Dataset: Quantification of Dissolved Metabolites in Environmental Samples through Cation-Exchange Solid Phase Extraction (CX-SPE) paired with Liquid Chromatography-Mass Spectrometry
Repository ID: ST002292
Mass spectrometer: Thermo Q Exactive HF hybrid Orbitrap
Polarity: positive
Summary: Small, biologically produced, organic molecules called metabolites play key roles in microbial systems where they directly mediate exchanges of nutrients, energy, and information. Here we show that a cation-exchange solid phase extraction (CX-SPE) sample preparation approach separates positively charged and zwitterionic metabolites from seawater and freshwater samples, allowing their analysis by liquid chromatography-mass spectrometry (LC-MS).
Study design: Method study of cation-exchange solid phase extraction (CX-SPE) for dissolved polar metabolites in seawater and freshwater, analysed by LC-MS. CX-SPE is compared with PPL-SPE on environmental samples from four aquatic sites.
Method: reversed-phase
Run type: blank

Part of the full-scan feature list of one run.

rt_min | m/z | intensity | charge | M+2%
1.03 | 448.959 | 6.8e4 | - | -
1.03 | 113.071 | 6.8e4 | - | -
1.03 | 97.076 | 6.7e4 | - | -
1.04 | 456.074 | 2.7e5 | 1 | -
1.04 | 439.048 | 2.5e5 | - | -
1.04 | 144.102 | 2.3e5 | - | -
1.04 | 237.054 | 2.3e5 | - | -
1.04 | 220.027 | 2.2e5 | - | -
1.04 | 162.066 | 1.6e5 | - | -
1.04 | 134.071 | 9.9e4 | - | -
1.04 | 184.133 | 9.7e4 | - | -
1.04 | 238.107 | 7.9e4 | - | -
1.04 | 608.947 | 6.4e4 | - | -
1.04 | 342.969 | 6.3e4 | - | -
1.04 | 178.086 | 6.2e4 | - | -
1.04 | 172.097 | 2.3e5 | - | -
1.04 | 272.092 | 1.3e5 | - | -
1.04 | 268.104 | 1.0e5 | - | -
1.04 | 167.082 | 8.6e4 | - | -
1.04 | 155.045 | 6.9e4 | - | -
1.04 | 126.092 | 6.8e4 | - | -
1.05 | 154.050 | 2.7e5 | - | -
1.05 | 113.024 | 2.2e5 | - | -
1.05 | 370.010 | 8.7e4 | - | -
1.05 | 332.960 | 8.5e4 | - | -
1.05 | 226.053 | 7.5e4 | - | -
1.05 | 412.001 | 6.5e4 | - | -
1.05 | 398.022 | 1.6e5 | - | -
1.05 | 150.091 | 1.1e5 | - | -
1.05 | 194.045 | 1.0e5 | - | -
1.05 | 110.522 | 9.9e4 | - | -
1.05 | 119.061 | 7.3e4 | - | -
1.05 | 176.128 | 7.2e4 | - | -
1.06 | 99.045 | 4.6e5 | - | -
1.06 | 196.028 | 1.9e5 | - | -
1.06 | 210.040 | 1.2e5 | - | -
1.06 | 128.037 | 1.1e5 | - | -
1.06 | 107.523 | 8.6e4 | - | -
1.06 | 170.045 | 8.2e4 | - | -
1.06 | 151.050 | 7.8e4 | - | -
1.06 | 212.149 | 2.6e5 | - | -
1.06 | 119.031 | 9.5e4 | - | -
1.06 | 165.069 | 7.9e4 | - | -
1.07 | 133.086 | 1.7e5 | - | -
1.07 | 169.069 | 1.5e5 | - | -
1.07 | 590.037 | 1.1e5 | - | -
1.07 | 205.061 | 8.2e4 | - | -
1.07 | 101.108 | 7.8e4 | - | -
1.07 | 453.069 | 4.8e5 | 1 | -
1.07 | 144.052 | 2.4e5 | - | -
1.07 | 95.061 | 2.1e5 | - | -
1.07 | 209.102 | 1.8e5 | - | -
1.07 | 212.069 | 1.5e5 | - | -
1.07 | 153.066 | 1.4e5 | - | -
1.07 | 223.054 | 1.3e5 | - | -
1.07 | 428.015 | 1.3e5 | - | -
1.07 | 138.043 | 1.3e5 | - | -
1.07 | 430.053 | 1.2e5 | - | -
1.07 | 266.525 | 1.1e5 | - | -
1.07 | 102.533 | 8.6e4 | - | -
1.07 | 350.096 | 8.1e4 | - | -
1.07 | 389.027 | 7.6e4 | - | -
1.07 | 181.061 | 6.8e4 | - | -
1.07 | 237.060 | 6.3e4 | - | -
1.08 | 132.072 | 4.6e5 | - | -
1.08 | 114.049 | 4.5e5 | - | -
1.08 | 114.534 | 4.3e5 | - | -
1.08 | 113.060 | 4.0e5 | - | -
1.08 | 112.076 | 3.5e5 | - | -
1.08 | 215.028 | 3.3e5 | - | -
1.08 | 159.054 | 3.2e5 | - | -
1.08 | 205.044 | 3.0e5 | - | -
1.08 | 272.027 | 2.7e5 | - | -
1.08 | 152.128 | 2.6e5 | - | -
1.08 | 168.059 | 2.2e5 | - | -
1.08 | 219.054 | 2.2e5 | - | -
1.08 | 235.596 | 2.1e5 | - | -
1.08 | 231.000 | 2.0e5 | - | -
1.08 | 167.068 | 1.9e5 | - | -
1.08 | 136.087 | 1.8e5 | - | -
1.08 | 147.056 | 1.8e5 | - | -
1.08 | 182.104 | 1.8e5 | - | -
1.08 | 340.117 | 1.6e5 | - | -
1.08 | 501.084 | 1.5e5 | - | -
1.08 | 127.058 | 1.4e5 | - | -
1.08 | 138.566 | 1.4e5 | - | -
1.08 | 155.560 | 1.4e5 | - | -
1.08 | 232.081 | 1.3e5 | - | -
1.08 | 251.075 | 1.3e5 | - | -
1.08 | 117.091 | 1.2e5 | - | -
1.08 | 297.081 | 1.1e5 | - | -
1.08 | 154.098 | 1.1e5 | - | -
1.08 | 542.111 | 1.0e5 | - | -
1.08 | 287.052 | 9.5e4 | - | -
1.08 | 267.048 | 9.2e4 | - | -
1.08 | 112.031 | 9.1e4 | - | -
1.08 | 201.123 | 9.1e4 | - | -
1.08 | 244.032 | 8.8e4 | - | -
1.08 | 317.101 | 7.7e4 | - | -
1.08 | 275.998 | 7.4e4 | - | -
1.08 | 308.016 | 7.4e4 | - | -
1.08 | 289.029 | 7.3e4 | - | -
1.08 | 226.129 | 7.2e4 | - | -
1.08 | 345.096 | 7.1e4 | - | -
1.08 | 165.018 | 7.1e4 | - | -
1.08 | 249.011 | 7.1e4 | - | -
1.08 | 231.084 | 3.1e5 | - | -
1.08 | 232.583 | 2.9e5 | - | -
1.08 | 246.070 | 2.4e5 | - | -
1.08 | 135.548 | 2.3e5 | - | -
1.08 | 254.160 | 2.0e5 | - | -
1.08 | 221.075 | 1.8e5 | - | -
1.08 | 155.068 | 1.7e5 | - | -
1.08 | 299.090 | 1.6e5 | - | -
1.08 | 180.159 | 1.4e5 | - | -
1.08 | 234.077 | 1.3e5 | - | -
1.08 | 170.118 | 1.2e5 | - | -
1.08 | 153.057 | 1.1e5 | - | -
1.08 | 311.046 | 9.7e4 | - | -
1.08 | 150.049 | 9.3e4 | - | -
1.08 | 132.544 | 9.2e4 | - | -
1.08 | 172.102 | 8.9e4 | - | -
1.08 | 377.033 | 8.5e4 | - | -
1.08 | 264.036 | 8.3e4 | - | -
1.08 | 105.528 | 8.3e4 | - | -
1.08 | 248.003 | 7.7e4 | - | -
1.08 | 103.026 | 7.4e4 | - | -
1.08 | 261.035 | 6.9e4 | - | -
1.08 | 172.060 | 6.5e4 | - | -
1.08 | 424.019 | 6.3e4 | - | -
1.08 | 145.097 | 6.1e4 | - | -
1.09 | 98.061 | 3.3e5 | - | -
1.09 | 191.139 | 3.0e5 | - | -
1.09 | 116.547 | 1.3e5 | - | -
1.09 | 169.097 | 1.3e5 | - | -
1.09 | 210.149 | 1.2e5 | - | -
1.09 | 223.012 | 8.6e4 | - | -
1.09 | 246.026 | 6.8e4 | - | -
1.09 | 154.123 | 6.5e4 | - | -
1.10 | 168.063 | 3.3e5 | - | -
1.10 | 152.057 | 9.5e4 | - | -
1.10 | 225.135 | 8.8e4 | - | -
1.10 | 101.080 | 6.3e4 | - | -
1.10 | 125.036 | 2.9e5 | - | -
1.10 | 110.522 | 1.2e5 | - | -
1.11 | 322.017 | 7.5e4 | - | -
1.11 | 136.051 | 1.8e5 | - | -
1.11 | 108.086 | 6.8e4 | - | -
1.12 | 218.012 | 2.2e5 | - | -
1.12 | 109.092 | 1.5e5 | - | -
1.12 | 190.050 | 9.4e4 | - | -
1.12 | 110.099 | 7.3e4 | - | -
1.12 | 244.064 | 6.4e4 | - | -
1.12 | 99.014 | 8.2e4 | - | -
1.12 | 126.119 | 7.6e4 | - | -
1.12 | 485.000 | 7.2e4 | - | -
1.13 | 135.055 | 2.0e5 | - | -
1.13 | 204.123 | 1.1e5 | - | -
1.13 | 103.055 | 8.4e4 | - | -
1.13 | 325.017 | 3.9e5 | 1 | -
1.13 | 322.978 | 2.1e5 | - | -
1.13 | 156.102 | 1.7e5 | - | -
1.13 | 302.001 | 1.5e5 | - | -
1.13 | 283.990 | 1.5e5 | - | -
1.13 | 176.128 | 1.1e5 | - | -
1.13 | 157.086 | 8.0e4 | - | -
1.13 | 353.012 | 7.8e4 | - | -
1.14 | 230.970 | 7.2e4 | - | -
1.14 | 198.113 | 6.5e4 | - | -
1.14 | 265.979 | 6.3e4 | - | -
1.14 | 171.993 | 2.2e5 | - | -
1.14 | 152.071 | 1.3e5 | - | -
1.14 | 110.522 | 1.1e5 | - | -
1.14 | 161.071 | 1.0e5 | - | -
1.14 | 318.983 | 1.0e5 | - | -
1.14 | 469.005 | 6.8e4 | - | -
1.14 | 179.081 | 6.1e4 | - | -
1.15 | 139.087 | 1.6e5 | - | -
1.15 | 213.924 | 1.3e5 | - | -
1.15 | 214.254 | 1.0e5 | - | -
1.15 | 97.042 | 9.3e4 | - | -
1.15 | 118.027 | 7.5e4 | - | -
1.15 | 237.031 | 7.5e4 | - | -
1.15 | 127.075 | 1.2e5 | - | -
1.15 | 255.944 | 1.1e5 | - | -
1.15 | 146.118 | 8.8e4 | - | -
1.15 | 223.011 | 7.7e4 | - | -
1.16 | 126.092 | 3.4e5 | - | -
1.17 | 136.076 | 3.0e5 | - | -
1.17 | 150.055 | 2.8e5 | - | -
1.17 | 169.960 | 8.3e4 | - | -
1.17 | 183.988 | 7.1e4 | - | -
1.17 | 133.968 | 6.1e4 | - | -
1.18 | 122.097 | 3.9e5 | - | -
1.18 | 103.087 | 2.9e5 | - | -
1.18 | 114.967 | 7.4e4 | - | -
1.18 | 172.977 | 7.2e4 | - | -
1.18 | 160.987 | 6.7e4 | - | -
1.18 | 127.075 | 1.5e5 | - | -
1.18 | 99.014 | 8.8e4 | - | -
